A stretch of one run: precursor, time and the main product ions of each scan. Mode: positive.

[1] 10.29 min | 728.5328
Dominant: [601.520 / 602.523]
Intermediate: [95.086 / 148.997 / 183.042 / 263.237 / 265.252 / 337.273 / 339.291 / 577.513 / 599.501 / 600.506 / 603.526 / 725.501]
Minor: [109.101 / 121.102 / 123.117 / 137.133]

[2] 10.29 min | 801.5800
Dominant: [101.071]
Intermediate: [102.074 / 117.089 / 389.260 / 447.292 / 505.336 / 575.506 / 576.507 / 601.518 / 602.528 / 613.517 / 621.414 / 679.461 / 799.475]
Minor: [100.076 / 175.135 / 563.377 / 673.515]

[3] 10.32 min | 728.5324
Dominant: [601.520 / 602.524]
Intermediate: [148.997 / 183.042 / 263.238 / 265.252 / 337.275 / 339.290 / 599.501 / 600.506 / 603.525 / 725.502]
Minor: [95.086 / 109.102 / 123.117 / 577.510 / 598.491 / 726.506]

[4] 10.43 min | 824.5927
Dominant: [124.087 / 125.083 / 575.505]
Intermediate: [101.070 / 123.090 / 259.206 / 385.216 / 573.492 / 576.507 / 577.514 / 697.478]
Minor: [126.068 / 239.238 / 260.211 / 313.275 / 386.217 / 574.491 / 698.483]

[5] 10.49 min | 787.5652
Dominant: [184.073 / 601.520 / 602.523]
Intermediate: [183.042 / 265.253 / 575.506 / 576.507 / 599.505 / 603.526 / 785.513 / 786.015]
Minor: [109.102 / 123.116 / 263.238 / 337.275 / 339.290 / 447.290 / 600.506]

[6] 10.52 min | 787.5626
Dominant: [184.074 / 601.519 / 602.523]
Intermediate: [183.041 / 575.505 / 576.508 / 599.503 / 603.529 / 785.511 / 786.017]
Minor: [109.102 / 123.115 / 185.077 / 263.237 / 265.253 / 337.273 / 339.287 / 600.507]

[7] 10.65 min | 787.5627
Dominant: [601.520 / 602.523]
Intermediate: [183.042 / 184.073 / 263.238 / 575.504 / 599.504 / 603.525]
Minor: [95.087 / 121.101 / 123.117 / 265.253 / 337.273 / 339.290 / 576.509 / 600.508]

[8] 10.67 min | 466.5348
Dominant: [466.535]
Intermediate: [464.518]
Minor: [242.284 / 463.305]

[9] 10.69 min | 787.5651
Dominant: [601.519 / 602.522]
Intermediate: [183.041 / 184.074 / 263.238 / 265.253 / 575.503 / 603.527]
Minor: [95.086 / 109.101 / 337.275 / 339.289 / 576.508 / 599.503 / 600.512]

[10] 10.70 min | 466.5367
Dominant: [466.535]
Intermediate: [464.520]

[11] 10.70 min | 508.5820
Dominant: [508.581]
Intermediate: [506.531]

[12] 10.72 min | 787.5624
Dominant: [601.520 / 602.523]
Intermediate: [183.041 / 184.073 / 575.504 / 603.526]
Minor: [95.087 / 109.101 / 123.116 / 135.117 / 137.133 / 263.238 / 265.252 / 337.274 / 339.289 / 576.507 / 599.506 / 600.506]

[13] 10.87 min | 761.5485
Dominant: [575.505 / 576.508]
Intermediate: [183.042 / 573.488 / 574.491 / 577.513]
Minor: [239.238 / 263.238 / 313.276 / 337.275]

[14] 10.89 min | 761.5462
Dominant: [575.504 / 576.507]
Intermediate: [183.042 / 573.487 / 574.490 / 577.510]
Minor: [239.237 / 263.236 / 313.275 / 337.274]

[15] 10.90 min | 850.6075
Dominant: [124.087 / 601.519 / 602.521]
Intermediate: [123.092 / 125.082 / 151.089 / 263.237 / 575.505 / 599.512 / 603.532]
Minor: [108.085 / 126.082 / 150.107 / 151.124 / 152.083 / 183.040 / 337.280 / 576.505]

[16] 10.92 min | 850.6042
Dominant: [124.087 / 601.520 / 602.521]
Intermediate: [108.086 / 123.093 / 125.083 / 183.042 / 575.504 / 599.499 / 603.527]
Minor: [87.044 / 117.092 / 126.065 / 149.082 / 151.089 / 175.135 / 265.255 / 576.508]

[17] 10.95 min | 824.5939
Dominant: [124.087 / 575.504 / 576.508]
Intermediate: [101.071 / 123.091 / 125.083 / 183.043 / 573.490 / 574.489 / 577.507 / 601.521 / 602.530]
Minor: [98.070 / 126.065 / 261.224 / 263.238 / 313.276 / 699.495]

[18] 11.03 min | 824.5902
Dominant: [124.087 / 125.082 / 575.504 / 576.508]
Intermediate: [101.071 / 123.090 / 183.042 / 573.487 / 574.493 / 601.522]
Minor: [98.070 / 126.079 / 135.119 / 239.236 / 313.275 / 577.508 / 602.517 / 699.496]

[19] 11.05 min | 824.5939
Dominant: [124.087 / 575.504]
Intermediate: [101.071 / 123.091 / 125.083 / 183.042 / 573.488 / 574.490 / 576.508 / 577.510 / 601.529 / 602.519]
Minor: [126.067 / 126.086 / 239.239 / 263.237 / 313.276 / 603.527]

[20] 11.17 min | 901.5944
Dominant: [901.598]
Minor: [200.121 / 258.167 / 475.288 / 533.339 / 765.492 / 780.650 / 823.532]

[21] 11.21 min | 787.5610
Dominant: [601.520 / 602.524]
Intermediate: [575.504 / 603.525]
Minor: [95.086 / 123.117 / 183.041 / 184.073 / 263.235 / 265.253 / 339.167 / 339.288 / 576.505 / 599.502]

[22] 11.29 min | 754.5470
Dominant: [148.997 / 625.507 / 627.538 / 628.537 / 751.516]
Intermediate: [183.044 / 317.249 / 337.169 / 373.271 / 573.488 / 575.505 / 602.521 / 603.526 / 624.501 / 626.513 / 629.526 / 750.512 / 752.519]

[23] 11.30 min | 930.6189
Dominant: [930.619]
Minor: [117.089 / 157.120 / 200.118 / 417.245 / 533.333 / 649.418 / 707.465 / 765.487 / 823.540 / 928.652]

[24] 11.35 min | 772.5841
Dominant: [148.998 / 601.520 / 602.521]
Intermediate: [183.043 / 313.277 / 341.303 / 446.403 / 520.438 / 538.444 / 575.506 / 603.532 / 627.534 / 628.533 / 648.591 / 649.518 / 650.518]
Minor: [335.259 / 464.412]

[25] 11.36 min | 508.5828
Dominant: [508.585]
Intermediate: [506.534]

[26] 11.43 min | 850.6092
Dominant: [124.087 / 601.519 / 602.523]
Intermediate: [123.090 / 125.081 / 603.523]
Minor: [126.080 / 126.103 / 151.092 / 183.040 / 261.221 / 341.308 / 342.303 / 599.505]

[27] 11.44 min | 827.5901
Dominant: [101.071 / 124.087 / 575.504]
Intermediate: [125.083 / 313.278 / 576.509 / 601.519 / 775.481]
Minor: [102.073 / 602.528 / 649.480 / 747.016]

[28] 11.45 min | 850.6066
Dominant: [124.087 / 125.082 / 601.521]
Intermediate: [123.091 / 602.522 / 603.526]
Minor: [126.069 / 183.042 / 267.271 / 335.257 / 341.305]

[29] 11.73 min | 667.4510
Dominant: [667.451]
Minor: [648.627]

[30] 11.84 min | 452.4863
Dominant: [452.488]
Intermediate: [434.475]

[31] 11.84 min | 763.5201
Dominant: [101.071]
Intermediate: [102.071 / 323.202 / 487.222 / 575.504 / 576.505 / 595.473]
Minor: [59.063 / 98.071 / 261.224 / 335.259 / 465.232 / 543.449 / 574.508 / 589.518 / 596.479 / 760.493 / 761.508]

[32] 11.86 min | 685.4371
Dominant: [685.439]
Minor: [148.995]

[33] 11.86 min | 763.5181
Dominant: [101.071]
Intermediate: [465.235 / 487.220 / 575.509 / 576.505 / 595.473 / 596.478]
Minor: [97.078 / 98.070 / 101.032 / 102.076 / 135.118 / 170.980 / 183.042 / 323.197 / 335.260 / 589.522 / 760.502]

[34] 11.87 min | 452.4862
Dominant: [452.485]
Intermediate: [434.473]

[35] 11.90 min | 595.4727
Dominant: [310.312 / 327.337]
Intermediate: [135.119 / 309.326 / 311.314 / 593.598 / 595.469]
Minor: [95.089 / 107.084 / 121.099 / 149.126 / 328.347 / 593.367]

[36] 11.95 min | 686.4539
Dominant: [686.454]
Intermediate: [537.487 / 559.460 / 563.501 / 683.417 / 684.441]

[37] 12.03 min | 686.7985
Dominant: [686.802]
Intermediate: [563.508]
Minor: [148.999]

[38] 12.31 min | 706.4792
Dominant: [706.481]
Intermediate: [148.997 / 563.509 / 579.436]
Minor: [557.441 / 577.511 / 692.668]

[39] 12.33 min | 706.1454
Dominant: [706.147]
Intermediate: [148.999 / 576.508 / 579.442]
Minor: [280.264 / 557.459 / 559.473 / 577.514]

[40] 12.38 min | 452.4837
Dominant: [452.487]
Intermediate: [434.465]
Minor: [435.473 / 450.204]

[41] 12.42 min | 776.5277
Dominant: [148.997 / 649.518 / 776.525]
Intermediate: [465.236 / 589.513 / 601.519 / 602.520 / 603.530 / 627.539 / 628.541 / 650.522 / 651.521 / 772.495 / 773.498 / 774.506]
Minor: [150.003 / 167.003 / 225.044]

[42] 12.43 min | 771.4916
Dominant: [771.492]
Intermediate: [148.998 / 323.195 / 329.242 / 465.239 / 487.219 / 601.519 / 602.523 / 627.534 / 649.519]
Minor: [170.981 / 335.259 / 341.305 / 466.236 / 488.227 / 493.262 / 650.523 / 769.472]

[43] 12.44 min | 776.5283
Dominant: [148.997 / 649.517 / 650.525 / 773.500 / 776.530]
Intermediate: [167.007 / 465.237 / 466.242 / 602.520 / 627.536 / 628.544 / 651.521 / 772.502 / 774.493]
Minor: [135.117 / 589.514 / 595.470 / 603.518]

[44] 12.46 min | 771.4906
Dominant: [771.493]
Intermediate: [148.998 / 323.195 / 329.243 / 465.240 / 487.224 / 601.520 / 602.522 / 627.535 / 649.516]
Minor: [170.979 / 183.040 / 330.249 / 466.241 / 471.284 / 493.267 / 650.521 / 769.482]

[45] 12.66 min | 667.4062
Dominant: [667.404]
Intermediate: [666.777 / 667.795]
Minor: [667.102]

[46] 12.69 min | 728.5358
Dominant: [601.520 / 602.522 / 725.497 / 725.830]
Intermediate: [149.000 / 183.042 / 261.220 / 335.221 / 335.256 / 341.306 / 599.495 / 603.527 / 726.165 / 726.505]
Minor: [95.085 / 121.099 / 267.271 / 725.149]

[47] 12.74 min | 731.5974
Dominant: [335.219 / 602.522 / 731.595]
Intermediate: [148.997 / 183.042 / 336.219 / 341.296 / 589.512 / 601.518 / 603.528 / 604.532 / 611.500 / 727.980 / 728.481]
Minor: [95.084 / 121.101 / 261.219 / 342.310]

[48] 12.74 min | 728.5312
Dominant: [335.218 / 601.521 / 602.528 / 725.493 / 725.827 / 726.166]
Intermediate: [135.118 / 148.998 / 183.042 / 261.220 / 317.243 / 335.258 / 341.303 / 599.497 / 603.526 / 726.499 / 726.833]
Minor: [175.149]

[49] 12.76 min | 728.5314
Dominant: [601.521 / 602.524 / 725.495 / 725.833 / 726.165]
Intermediate: [148.996 / 183.042 / 261.222 / 335.219 / 335.255 / 341.306 / 599.495 / 603.526 / 726.500 / 726.832]
Minor: [109.102 / 123.117 / 331.192]

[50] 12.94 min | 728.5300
Dominant: [601.520 / 602.525]
Intermediate: [149.000 / 183.041 / 261.225 / 335.259 / 341.306 / 603.527 / 725.495 / 725.830 / 726.162 / 726.503]
Minor: [95.087 / 267.268 / 317.246 / 331.188 / 577.510 / 599.498]

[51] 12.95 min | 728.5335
Dominant: [601.519 / 602.522]
Intermediate: [183.042 / 261.218 / 335.257 / 341.308 / 603.529 / 725.497 / 725.829 / 726.162 / 726.498]
Minor: [109.100 / 121.102 / 127.016 / 135.117 / 148.998 / 267.261 / 599.496]

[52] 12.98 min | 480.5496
Dominant: [480.551]
Intermediate: [478.541]

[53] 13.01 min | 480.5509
Dominant: [480.552]
Intermediate: [478.536]

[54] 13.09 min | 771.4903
Dominant: [148.997 / 771.492]
Intermediate: [465.239 / 487.219 / 597.489 / 601.514 / 602.522 / 627.532 / 628.541 / 649.518 / 650.523 / 768.465 / 769.465]
Minor: [170.979 / 184.073 / 323.199 / 329.237 / 466.244]

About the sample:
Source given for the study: food metagenome
MS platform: maXis
Method: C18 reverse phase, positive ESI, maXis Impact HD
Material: food
Extract: ethanol-water
Project: GFOP - Food - Plate1-26;28
Keywords: Food, Global FoodOmics, GFOP, Beverage
Repository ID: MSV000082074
